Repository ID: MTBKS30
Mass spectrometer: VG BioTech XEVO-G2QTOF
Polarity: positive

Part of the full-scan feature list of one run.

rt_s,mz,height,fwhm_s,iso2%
667,284.291,4.8e2,1,-
667,658.509,3.7e2,1,-
667,279.235,3.4e2,1,-
667,793.259,6.2e2,1,-
667,187.126,3.6e2,1,-
667,526.426,4.2e2,1,-
667,626.661,3.7e2,1,-
667,153.135,4.1e2,0,-
667,793.232,8.5e2,1,-
668,354.409,6.4e2,5,-
668,170.096,3.9e2,3,-
668,265.257,3.5e2,1,-
668,254.152,4.9e2,2,-
668,293.211,3.3e2,2,-
668,207.159,6.7e2,2,-
668,268.083,3.4e2,2,-
668,283.260,4.2e2,1,-
668,354.337,3.9e2,1,-
669,391.283,5.0e2,2,-
669,281.245,4.8e2,2,-
669,256.264,3.7e2,1,-
669,153.139,6.5e2,4,-
669,251.183,3.6e2,2,-
669,242.283,3.5e2,2,-
670,142.097,4.5e2,8,-
670,102.073,3.3e2,2,-
670,354.337,4.1e2,1,-
670,187.126,3.6e2,1,-
670,254.155,5.3e2,3,-
670,270.274,3.1e2,3,-
670,270.278,4.0e2,1,-
671,251.189,3.7e2,2,-
671,104.107,3.4e2,4,-
671,593.278,5.5e2,3,-
671,391.289,3.7e2,1,-
671,297.245,3.2e2,1,-
671,207.159,5.7e2,6,-
671,235.183,4.8e2,1,-
671,187.124,4.5e2,1,-
671,236.141,5.4e2,1,-
671,672.522,5.6e2,1,-
671,281.248,4.8e2,1,-
672,391.283,4.3e2,1,-
672,236.146,3.4e2,1,-
672,242.287,3.3e2,4,-
672,240.269,5.0e2,1,-
672,693.466,4.0e2,1,-
672,173.134,3.1e2,2,-
672,226.180,6.3e2,2,-
672,354.409,5.1e2,2,-
672,279.233,4.2e2,2,-
672,142.097,3.9e2,7,-
672,235.180,6.1e2,2,-
672,628.490,5.0e2,1,-
672,171.153,4.2e2,1,-
672,228.194,3.9e2,2,-
673,254.153,5.8e2,1,-
673,584.489,3.3e2,1,-
673,251.185,4.4e2,2,-
673,496.415,4.0e2,2,-
673,628.501,4.9e2,1,-
673,270.280,4.4e2,3,-
673,672.521,3.7e2,1,-
673,793.248,3.3e2,1,-
673,354.403,5.3e2,1,-
673,540.444,5.4e2,2,-
673,391.342,4.0e2,4,-
674,391.283,3.6e2,1,-
674,452.400,3.2e2,1,-
674,496.423,4.0e2,3,-
674,338.335,4.3e2,1,-
674,293.210,3.1e2,2,-
674,228.197,4.9e2,1,-
674,242.280,3.8e2,1,-
675,228.193,4.6e2,1,-
675,142.099,3.1e2,1,-
675,284.331,3.1e2,1,-
675,584.474,3.7e2,1,-
675,391.290,3.4e2,1,-
675,236.145,6.7e2,1,-
675,270.280,4.0e2,1,-
675,251.186,4.3e2,2,-
675,927.251,3.3e2,1,-
675,309.231,3.1e2,1,-
675,281.248,3.1e2,1,-
676,254.153,4.5e2,1,-
676,182.190,5.5e2,1,-
676,384.351,5.3e2,1,-
676,235.175,4.1e2,1,-
676,391.286,4.2e2,1,-
676,354.409,6.4e2,5,-
676,251.181,4.2e2,1,-
676,279.092,3.2e2,1,-
677,254.156,5.2e2,1,-
677,234.960,4.1e2,1,-
677,102.074,3.2e2,3,-
677,270.280,3.1e2,1,-
677,236.142,7.0e2,3,-
678,422.305,5.3e2,1,-
678,234.970,3.1e2,1,-
678,245.112,3.1e2,1,-
678,251.183,3.5e2,3,-
678,391.286,3.8e2,1,-
678,207.154,4.5e2,1,-
678,242.285,3.7e2,2,-
679,254.152,4.8e2,4,-
680,235.181,3.9e2,4,-
680,391.281,3.6e2,3,-
680,149.021,3.3e2,1,-
680,236.146,6.7e2,1,-
680,279.094,3.3e2,1,-
680,279.232,3.3e2,4,-
680,295.222,3.8e2,2,-
680,339.345,6.7e2,2,-
681,391.287,4.4e2,1,-
681,182.191,4.0e2,1,-
681,234.964,5.3e2,2,-
681,251.184,4.4e2,2,-
681,171.149,7.7e2,3,-
681,102.074,3.4e2,2,-
681,293.209,3.2e2,1,-
681,236.143,5.9e2,2,-
681,422.305,3.1e2,1,-
681,207.159,4.6e2,3,-
681,149.023,3.6e2,3,-
682,354.408,6.8e2,2,-
682,171.145,4.7e2,1,-
682,242.284,3.9e2,3,-
682,236.963,5.6e2,3,-
682,234.962,6.4e2,3,-
682,295.229,3.8e2,0,-
682,170.096,3.2e2,1,-
683,254.154,4.8e2,1,-
683,235.180,4.0e2,3,-
683,182.189,3.7e2,2,-
683,384.346,4.7e2,5,-
683,130.156,3.5e2,1,-
683,104.107,4.5e2,2,-
683,354.403,4.6e2,2,-
683,242.286,3.9e2,1,-
684,571.337,3.5e2,1,-
684,531.407,3.2e2,2,-
684,207.158,6.2e2,1,-
684,354.415,4.7e2,2,-
684,236.960,5.2e2,1,-
685,254.150,3.6e2,3,-
685,104.106,3.5e2,4,-
685,207.152,3.4e2,3,-
685,207.163,3.1e2,4,-
685,207.157,5.7e2,2,-
687,124.087,5.7e2,4,-
687,279.092,3.4e2,2,-
687,234.963,5.7e2,4,-
687,236.962,6.7e2,3,-
687,245.114,4.0e2,3,-
688,171.149,6.4e2,4,-
688,254.155,5.0e2,1,-
688,251.181,3.1e2,1,-
688,354.409,5.7e2,1,-
688,242.286,3.4e2,3,-
688,111.021,3.4e2,1,-
688,279.093,3.4e2,1,-
689,142.097,5.0e2,2,-
689,104.107,3.8e2,1,-
689,354.409,6.5e2,4,-
689,289.138,3.6e2,1,-
690,430.240,3.2e2,1,-
690,171.149,6.6e2,5,-
690,436.342,5.3e2,1,-
690,236.963,5.2e2,1,-
690,336.325,6.0e2,1,-
690,282.299,3.7e2,2,-
690,436.332,3.6e2,1,-
690,245.111,4.4e2,1,-
690,436.348,4.3e2,2,-
691,393.287,3.2e2,2,-
691,436.341,4.9e2,1,-
691,242.283,3.3e2,2,-
691,832.626,3.2e2,1,-
691,236.144,6.3e2,1,-
691,207.160,6.3e2,2,-
691,130.161,3.5e2,1,-
691,150.026,3.9e2,3,-
691,853.571,7.1e2,1,-
691,897.587,5.5e2,2,-
691,254.152,4.9e2,4,-
692,810.529,5.4e2,1,-
692,436.352,3.4e2,1,-
692,789.614,3.2e2,3,-
692,810.553,4.3e2,2,-
692,832.627,4.4e2,1,-
692,744.590,7.7e2,2,-
692,371.314,5.5e2,3,-
692,832.645,3.6e2,2,-
692,854.567,5.4e2,1,-
693,723.484,3.9e2,1,-
693,772.599,3.4e2,1,-
693,897.600,5.0e2,1,-
693,251.184,3.4e2,1,-
693,234.966,3.3e2,1,-
693,338.341,6.9e2,2,-
693,766.543,3.3e2,1,-
693,236.966,4.1e2,1,-
693,371.319,3.6e2,1,-
693,876.664,3.1e2,2,-
694,810.532,5.5e2,2,-
694,832.620,3.8e2,1,-
694,254.155,5.1e2,3,-
694,236.144,5.0e2,3,-
694,167.032,4.3e2,1,-
694,810.568,4.2e2,0,-
694,853.546,6.3e2,1,-
694,897.617,4.3e2,1,-
694,723.466,3.7e2,1,-
694,788.607,7.4e2,3,-
694,767.528,3.2e2,2,-
694,392.293,5.9e2,1,-
694,568.480,6.1e2,1,-
694,613.504,5.4e2,1,-
694,207.155,4.2e2,1,-
694,281.294,7.1e2,1,-
695,854.553,3.8e2,1,-
695,182.190,3.8e2,2,-
695,245.112,4.2e2,1,-
695,832.634,3.7e2,1,29
695,338.346,7.9e2,1,-
695,657.536,6.0e2,3,-
695,254.154,4.2e2,1,-
695,701.568,7.4e2,1,-
695,679.454,5.8e2,4,-
695,392.287,3.6e2,1,-
695,552.481,3.1e2,1,-
695,236.141,4.0e2,1,-
695,236.961,3.4e2,1,-
695,772.616,3.3e2,2,-
695,634.445,8.1e2,1,-
695,767.515,5.3e2,3,-
695,242.285,4.1e2,4,-
695,745.579,4.0e2,2,-
695,251.181,3.4e2,1,-
695,591.413,3.3e2,1,-
695,207.157,3.2e2,1,-
695,634.425,6.2e2,1,-
695,354.406,5.6e2,1,-
695,569.476,3.8e2,2,-
696,766.505,5.8e2,1,-
696,728.585,3.7e2,2,-
696,745.596,3.9e2,1,-
696,788.596,5.3e2,1,-
696,810.563,3.4e2,1,-
696,552.482,5.9e2,4,-
696,480.424,5.0e2,4,-
696,853.548,6.6e2,1,-
696,508.454,5.5e2,1,-
696,613.512,5.4e2,4,-
696,640.538,5.1e2,1,-
696,635.433,4.4e2,2,-
696,124.091,3.2e2,1,-
696,590.414,7.2e2,2,-
696,79.021,6.1e2,3,-
696,596.512,7.3e2,1,-
696,234.967,3.5e2,1,-
696,354.411,6.4e2,5,-
697,480.429,5.6e2,1,-
697,897.607,3.7e2,0,-
697,509.232,3.1e2,1,-
697,508.461,6.7e2,1,-
697,568.466,5.1e2,1,-
697,552.494,4.4e2,1,-
697,656.522,7.6e2,1,-
697,103.130,3.1e2,1,-
697,524.454,8.6e2,5,-
697,464.431,5.4e2,2,-
697,701.557,5.1e2,3,-
697,744.570,4.5e2,2,-
697,788.612,7.0e2,2,-
697,723.479,4.5e2,0,-
697,569.484,3.7e2,3,-
697,480.438,3.5e2,1,-
697,657.546,3.1e2,4,-
697,854.566,4.4e2,1,-
698,590.411,6.6e2,2,-
698,457.333,5.8e2,4,-
698,354.409,6.3e2,1,-
698,391.288,4.9e2,2,-
698,897.592,3.4e2,1,-
698,722.493,7.9e2,2,-
698,656.545,5.9e2,1,-
698,236.143,5.4e2,4,-
698,809.518,5.3e2,1,-
698,613.521,4.9e2,1,-
698,596.499,4.1e2,1,-
698,723.479,3.8e2,1,-
698,419.371,3.6e2,3,-
698,634.436,6.8e2,3,-
698,677.483,7.2e2,0,-
698,236.147,3.5e2,1,-
698,897.604,3.7e2,1,-
698,464.426,4.7e2,1,-
698,413.302,4.2e2,2,-
698,502.359,3.4e2,2,-
698,744.585,6.5e2,2,-
698,613.505,5.1e2,1,-
698,612.494,4.7e2,1,-
698,701.569,3.5e2,2,-
698,391.280,3.2e2,1,-
699,640.537,3.4e2,2,-
699,700.541,4.0e2,2,-
699,640.550,3.9e2,1,-
699,810.541,6.9e2,1,-
699,420.398,3.6e2,1,-
699,745.583,3.2e2,1,-
699,254.156,3.8e2,1,-
699,612.520,5.6e2,1,-
699,590.420,4.5e2,1,-
699,853.581,4.4e2,2,-
699,182.186,3.4e2,1,-
699,207.158,3.7e2,2,-
699,464.429,5.2e2,2,-
699,552.486,5.2e2,1,-
699,242.285,4.4e2,1,-
699,613.513,3.9e2,1,-
699,254.152,3.5e2,2,-
699,508.456,5.4e2,3,-
699,457.321,3.2e2,1,-
700,338.339,4.2e2,1,-
700,391.281,5.1e2,2,-
700,182.191,3.3e2,2,-
700,457.328,4.1e2,1,-
700,104.106,3.9e2,1,-
700,853.561,5.5e2,1,-
700,766.523,5.3e2,1,-
700,545.375,4.6e2,1,-
701,289.140,5.2e2,3,-
701,853.588,3.4e2,1,-
701,251.184,4.1e2,1,-
701,809.520,4.0e2,1,-
701,568.472,3.9e2,2,-
701,391.286,3.8e2,2,-
702,545.387,5.7e2,1,-
702,897.590,3.2e2,1,-
702,187.126,3.6e2,1,-
702,744.574,3.6e2,3,-
702,251.187,3.2e2,1,-
702,79.022,4.5e2,2,-
702,420.324,3.1e2,1,-
702,656.527,4.5e2,2,-
702,633.441,6.4e2,1,-
702,809.549,5.6e2,3,-
702,207.158,4.3e2,2,-
702,766.513,4.3e2,1,-
702,700.563,3.8e2,3,-
702,545.369,3.2e2,1,-
702,657.543,3.2e2,1,-
703,236.145,6.3e2,3,-
703,171.147,5.8e2,1,-
703,766.524,4.0e2,0,-
703,457.330,3.3e2,1,-
703,721.491,7.7e2,2,-
703,633.423,3.6e2,1,-
703,809.524,4.0e2,1,-
703,545.388,3.2e2,1,-
704,245.116,6.8e2,9,-
704,289.140,4.1e2,1,-
704,457.270,3.8e2,2,-
704,722.491,3.3e2,2,-
704,501.359,3.3e2,1,-
704,124.087,6.7e2,2,-
704,853.569,3.3e2,2,-
704,207.158,4.0e2,1,-
704,656.530,3.2e2,3,-
704,391.288,3.7e2,3,-
705,254.153,5.3e2,1,-
705,251.185,3.1e2,3,-
705,457.284,4.0e2,1,-
705,633.429,3.9e2,1,-
705,677.455,4.3e2,1,-
705,809.529,4.1e2,1,-
705,354.410,5.8e2,1,-
705,236.963,4.5e2,3,-
706,235.180,3.4e2,1,-
706,419.312,7.1e2,1,-
706,766.509,3.2e2,1,-
706,351.197,3.1e2,1,-
706,721.487,4.0e2,1,-
706,354.413,5.0e2,2,-
707,289.144,4.6e2,2,-
707,207.161,4.7e2,3,-
707,79.021,4.0e2,1,-
707,254.156,4.6e2,3,-
707,637.418,3.8e2,1,-
708,236.961,3.3e2,1,-
708,721.486,3.1e2,1,-
708,171.150,8.8e2,3,-
708,245.116,7.0e2,4,-
708,354.414,4.6e2,1,-
708,235.183,3.2e2,3,-
708,289.140,4.2e2,1,-
709,419.321,4.9e2,1,-
709,637.409,4.3e2,1,-
